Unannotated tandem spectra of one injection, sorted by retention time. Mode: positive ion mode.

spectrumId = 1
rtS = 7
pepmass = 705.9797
705.9852 41,
685.9711 8,
645.0132 13,
644.0077 100,
622.0280 8,
603.0251 8,
602.0195 27,
582.0207 5

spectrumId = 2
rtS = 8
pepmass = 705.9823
705.9840 41,
685.9714 8,
646.0058 5,
645.0129 23,
644.0090 100,
622.0460 5,
602.0187 24,
455.9946 5,
88.0754 5

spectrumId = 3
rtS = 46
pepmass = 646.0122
644.2477 5,
644.0116 100,
643.2433 13

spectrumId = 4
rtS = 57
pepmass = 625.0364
623.0321 18,
622.0290 100,
558.0161 3,
540.0063 12,
477.9894 4,
475.9940 2,
455.9888 2,
393.9714 2

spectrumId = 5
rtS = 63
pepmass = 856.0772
645.0048 4,
644.0127 24,
237.0657 5,
236.0637 12,
235.0574 100,
233.0776 5

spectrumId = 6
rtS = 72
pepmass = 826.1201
644.0126 8,
623.0298 16,
622.0320 100,
249.0621 6,
209.0758 5,
205.0976 12,
189.0747 10,
188.0716 28

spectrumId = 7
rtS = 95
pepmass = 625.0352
623.0320 18,
622.0286 100,
558.0170 3,
540.0063 12,
477.9898 4,
475.9941 2,
393.9721 3

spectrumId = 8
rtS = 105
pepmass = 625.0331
623.0316 18,
622.0286 100,
558.0180 4,
540.0060 11,
477.9894 4,
475.9941 2,
393.9712 2

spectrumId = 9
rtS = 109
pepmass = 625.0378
623.0318 18,
622.0287 100,
558.0164 4,
540.0068 12,
477.9894 4,
475.9934 2,
455.9881 2,
393.9720 2

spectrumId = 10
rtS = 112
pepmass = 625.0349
623.0316 17,
622.0286 100,
558.0172 4,
540.0062 12,
477.9893 5,
475.9926 2,
455.9865 2,
393.9701 2

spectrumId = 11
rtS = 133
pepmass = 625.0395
623.0316 18,
622.0288 100,
558.0179 4,
540.0061 12,
477.9893 4,
475.9948 3,
455.9868 2,
393.9710 3

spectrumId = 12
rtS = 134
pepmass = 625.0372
623.0321 17,
622.0287 100,
558.0175 3,
540.0067 12,
477.9896 4,
475.9937 2,
393.9706 3

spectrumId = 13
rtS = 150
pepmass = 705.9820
705.9805 48,
685.9691 6,
645.0164 10,
644.0109 100,
602.0250 30,
351.9875 5

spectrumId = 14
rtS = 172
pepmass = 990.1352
987.8546 2,
645.0119 3,
644.0058 17,
387.1249 3,
370.1179 15,
369.1167 100

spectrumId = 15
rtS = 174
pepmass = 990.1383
987.3708 2,
645.0112 3,
644.0069 16,
371.1173 3,
370.1187 16,
369.1156 100

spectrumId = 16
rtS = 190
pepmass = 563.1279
563.1312 12,
535.1306 26,
518.1251 25,
517.1230 100,
502.1619 9,
501.1645 19,
445.1036 23,
427.0885 22,
404.0959 8,
403.0909 44,
385.0811 24,
355.0736 6,
351.0576 16,
337.0608 7,
333.0490 10,
325.0604 7,
315.0371 8,
313.0605 24,
309.0674 6,
301.0584 14,
295.0469 20,
287.0422 9,
283.0493 8,
267.0170 7,
259.0461 6,
237.0251 16,
219.0180 32,
203.0206 8,
201.0068 25,
189.0092 12,
185.0135 6,
182.9968 8,
177.0070 11,
158.9962 20,
124.9918 7,
98.9759 7

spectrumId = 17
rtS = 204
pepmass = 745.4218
745.4184 100,
728.3852 3,
705.9863 4,
618.3597 3,
617.3577 4,
599.3603 3,
583.3261 3,
481.2734 3,
470.3055 3,
399.2346 8,
382.2113 3,
352.2331 3,
253.1655 18,
248.1250 3,
243.1311 8,
225.1269 5,
147.0751 3

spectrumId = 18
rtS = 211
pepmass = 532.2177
532.2208 8,
475.1514 5,
474.1481 24,
473.1447 100,
351.0878 2,
342.1109 6,
325.1060 4,
297.1107 6,
293.0811 4,
276.0927 2,
275.0923 12,
275.0564 2,
265.0857 6,
231.0662 6,
143.0347 2

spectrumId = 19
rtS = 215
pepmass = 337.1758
203.0583 5,
200.0906 15,
196.0962 56,
154.0217 5,
151.0403 8,
139.0947 10,
138.0914 100,
136.0746 15,
123.0457 8,
122.0593 22,
86.0993 5,
80.0529 5

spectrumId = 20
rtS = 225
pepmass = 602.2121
591.1990 5,
590.1973 15,
575.1729 3,
537.1670 2,
521.6884 4,
521.1843 6,
498.1508 2,
496.1603 2,
495.1557 7,
477.1443 3,
459.1317 5,
445.1830 8,
444.1725 3,
443.1685 5,
415.1333 4,
397.1260 12,
320.1061 3,
251.1251 4,
250.1164 19,
249.1123 100,
233.1187 3,
231.1018 2,
219.1015 5,
189.0510 2,
187.0770 4,
167.0703 8,
158.9967 3

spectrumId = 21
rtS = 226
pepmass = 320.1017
305.1318 3,
249.1107 4,
219.0998 5,
191.0019 3,
188.0796 4,
182.0806 17,
181.0467 5,
175.0739 5,
167.0709 3,
164.0705 100,
160.9895 5,
159.0822 5,
140.0674 3,
137.0580 8,
136.0759 42,
124.0754 30,
123.0428 6,
122.0569 3,
116.9853 3,
98.9753 10,
93.0670 3,
85.0308 3

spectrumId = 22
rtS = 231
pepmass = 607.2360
607.2368 100,
605.2192 12,
604.2141 4,
495.1572 4,
459.1344 4,
412.2211 3,
369.1026 3,
323.1461 3,
308.1494 3,
307.1567 3,
181.0500 3,
167.0718 3

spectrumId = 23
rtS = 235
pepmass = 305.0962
287.1035 3,
257.0923 6,
249.1080 5,
233.0765 3,
231.0779 3,
201.0462 3,
201.0065 4,
187.0681 4,
183.0332 3,
182.0835 6,
182.0484 4,
181.0493 13,
167.0703 3,
165.0738 4,
164.0709 100,
161.0968 3,
154.0696 3,
153.0533 4,
152.0724 8,
150.0660 3,
139.0910 5,
138.0927 42,
137.0815 3,
137.0594 4,
136.0760 59,
124.0768 4,
122.0592 5,
110.9759 3

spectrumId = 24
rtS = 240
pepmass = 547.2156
547.2151 84,
319.1045 3,
301.0956 3,
286.1331 13,
285.1310 100

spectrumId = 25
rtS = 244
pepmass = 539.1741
539.1732 100,
537.2979 2,
523.2182 2,
521.1701 3,
480.1659 1,
479.1494 7,
478.1763 6,
477.1716 16,
437.1359 2,
395.1308 4,
330.0864 6,
329.0858 29,
327.1247 1,
311.0761 1,
269.0715 2,
268.0848 2,
267.0834 10,
234.0821 2,
233.0802 5,
232.0709 2,
185.0427 7,
181.0537 2,
165.0968 1,
161.0599 1,
151.0384 3,
140.0728 1,
138.0565 2

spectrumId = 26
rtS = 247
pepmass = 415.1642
415.1632 8,
281.0888 4,
264.0813 7,
263.0798 57,
247.0727 3,
246.0741 12,
245.0695 100,
228.0628 8,
227.0593 76,
209.0486 25,
205.0850 4,
189.0435 2,
173.0581 3,
171.0325 3,
153.0214 4

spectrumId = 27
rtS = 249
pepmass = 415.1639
415.1647 6,
413.2492 3,
413.2064 2,
281.0914 3,
264.0826 6,
263.0803 61,
247.0719 3,
246.0721 11,
245.0696 100,
229.0618 3,
228.0627 9,
227.0591 87,
210.0515 4,
209.0495 21,
205.0890 2,
171.0322 7,
165.0222 2,
153.0250 3

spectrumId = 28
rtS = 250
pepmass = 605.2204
605.2211 100,
603.3045 2,
603.2044 57,
575.2089 2,
477.1511 3,
473.1776 2,
459.1249 2,
456.1693 2,
455.1593 4,
444.1070 1,
441.1527 10,
440.1385 3,
439.1314 2,
339.1047 2,
220.9383 2,
219.0700 2,
209.0829 2,
181.0497 6

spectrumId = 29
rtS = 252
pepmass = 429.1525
429.1512 26,
427.2645 8,
427.2361 6,
426.2602 3,
426.2173 3,
234.0855 13,
233.0739 14,
232.0706 100,
217.0476 14,
153.0914 2,
140.0664 2,
125.0614 2

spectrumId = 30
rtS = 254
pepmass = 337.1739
335.1809 8,
182.0818 11,
165.0742 12,
164.0709 100,
137.0791 3,
136.0756 28,
124.0770 6,
96.0804 2

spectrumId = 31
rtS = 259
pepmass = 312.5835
283.0509 6,
273.0291 11,
259.0498 6,
255.0115 5,
241.0763 7,
237.0943 5,
225.0904 10,
221.0463 6,
219.0203 13,
201.0059 6,
182.0569 6,
181.0498 100,
153.0546 13,
151.0388 15,
110.9770 6

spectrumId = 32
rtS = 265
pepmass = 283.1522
283.1532 17,
281.1407 5,
245.0659 5,
237.0638 5,
217.0641 5,
212.1068 5,
210.0752 8,
209.0684 100,
207.0990 5,
193.0628 5,
191.0588 93,
173.0475 72,
155.0382 64,
84.9605 9

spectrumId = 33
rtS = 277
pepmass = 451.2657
451.2646 100,
449.2512 39,
449.2142 29,
435.2725 12,
435.2347 8,
433.2538 13,
433.2153 7,
405.2229 5,
391.2034 4,
379.1963 4,
295.1503 6,
251.1212 4,
191.1054 6,
167.0697 4,
139.0081 4

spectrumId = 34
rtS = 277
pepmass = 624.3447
622.0283 100,
558.0169 4,
540.0062 11,
477.9899 4,
475.9924 2,
455.9870 2,
393.9706 2

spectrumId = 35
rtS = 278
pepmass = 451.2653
451.2646 63,
449.2524 24,
449.2160 21,
435.2660 3,
435.2289 4,
433.3445 3,
433.2519 5,
432.3349 6,
431.3348 40,
430.3313 100,
393.2315 3,
345.0629 4,
335.1785 3,
333.1671 3,
273.2215 4,
265.1472 2,
263.0586 3,
255.2141 4,
251.1270 4,
182.0911 3,
181.0477 3,
179.0708 4,
176.0822 4,
161.1313 6,
140.0665 4,
135.0809 3,
129.0740 3,
128.0714 5

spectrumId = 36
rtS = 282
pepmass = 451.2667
451.2643 100,
449.2508 38,
449.2152 30,
448.2383 5,
435.2668 14,
435.2314 4,
434.2263 5,
433.2531 6,
433.2132 5,
336.1498 7,
335.1487 7,
309.1734 4,
309.1311 4,
267.1211 5,
251.1249 4,
229.0747 4,
223.0955 4,
219.1050 5,
195.0978 3,
191.0697 4,
165.0516 4,
149.0582 5

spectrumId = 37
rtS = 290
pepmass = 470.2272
468.2650 3,
467.2684 11,
449.2487 3,
347.1541 3,
346.1481 28,
345.1444 100,
281.1277 2,
267.1161 3,
217.0842 2,
182.1102 2,
180.1043 2,
166.0509 4,
140.0689 2

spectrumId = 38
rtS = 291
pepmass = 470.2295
468.2667 15,
467.2678 38,
467.2239 13,
453.2089 4,
409.2203 6,
351.1732 4,
347.1452 6,
346.1490 25,
345.1442 100,
309.1651 5,
289.1004 7,
273.0426 4,
267.1194 6,
225.0717 4,
211.0935 8,
201.0629 4,
193.0793 5,
163.0769 7,
161.1009 4,
140.0690 10

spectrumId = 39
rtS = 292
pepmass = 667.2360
667.2363 100,
665.3562 11,
665.3049 5,
649.3542 4,
623.0353 9,
622.0284 28,
454.1585 4,
441.1459 9,
440.1451 31,
425.2489 6,
425.1240 5,
417.2031 5,
401.2328 4,
373.1214 5,
249.1629 6,
240.1224 5,
239.1240 5,
209.0797 5,
203.1056 5,
181.0506 5,
151.0379 5,
125.0592 7,
123.0822 6,
123.0475 5

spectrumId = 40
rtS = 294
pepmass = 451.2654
451.2651 100,
449.2514 67,
448.2373 6,
448.1941 6,
433.2202 11,
431.2356 6,
393.2247 17,
381.2302 5,
335.1818 47,
333.1699 8,
277.1483 6,
275.1569 7,
267.1581 6,
235.0917 5,
192.1103 9,
191.1055 15,
171.1010 6,
140.0670 6

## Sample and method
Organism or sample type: Homo sapiens
Mass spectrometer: maXis
Study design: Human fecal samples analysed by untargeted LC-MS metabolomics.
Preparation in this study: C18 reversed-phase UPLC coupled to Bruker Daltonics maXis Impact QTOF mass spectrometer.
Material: feces
Method: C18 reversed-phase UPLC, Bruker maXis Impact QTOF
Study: ONR - Human- QTOF
Keywords: human, fecal
Accession: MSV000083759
